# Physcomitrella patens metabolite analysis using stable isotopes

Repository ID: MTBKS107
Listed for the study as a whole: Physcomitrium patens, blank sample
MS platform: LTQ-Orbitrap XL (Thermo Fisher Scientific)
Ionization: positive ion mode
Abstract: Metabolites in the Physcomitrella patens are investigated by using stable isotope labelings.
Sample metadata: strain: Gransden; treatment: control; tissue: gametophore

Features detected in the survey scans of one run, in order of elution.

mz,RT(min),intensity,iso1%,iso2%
1187.406,6.48,1.3e5,48,-
1198.415,6.48,1.3e5,114,-
865.304,6.48,1.2e5,-,-
1206.929,6.48,1.1e5,61,-
277.092,6.48,8.1e4,-,-
935.320,6.48,6.8e4,-,-
1369.975,6.48,6.7e4,-,-
1285.950,6.48,6.3e4,109,-
504.192,6.48,6.2e4,28,-
946.329,6.48,5.7e4,126,-
1185.902,6.48,4.3e4,39,-
253.071,6.48,2.9e4,-,-
1037.374,6.48,2.3e4,-,-
161.092,6.52,1.1e5,-,-
325.102,6.52,5.2e4,-,-
611.203,6.52,4.9e4,-,-
1014.342,6.52,4.8e4,87,-
707.222,6.52,4.7e4,31,-
162.076,6.52,3.9e4,-,-
343.133,6.52,3.6e4,-,-
449.150,6.52,2.4e4,-,-
696.224,6.55,1.1e5,-,-
1065.313,6.55,9.9e4,34,-
541.141,6.55,9.8e4,52,-
360.160,6.55,8.8e4,-,-
360.141,6.55,8.1e4,-,-
197.063,6.55,7.6e4,-,-
718.244,6.55,7.3e4,-,-
1038.342,6.55,5.7e4,-,-
724.199,6.55,5.2e4,-,-
286.113,6.55,5.0e4,-,-
227.106,6.55,5.0e4,-,-
970.346,6.55,4.4e4,-,-
547.235,6.55,4.0e4,-,-
269.087,6.55,3.9e4,-,-
1133.403,6.55,3.8e4,-,-
1125.334,6.55,3.7e4,-,-
187.108,6.55,3.0e4,-,-
702.245,6.55,2.5e4,-,-
220.064,6.55,2.5e4,-,-
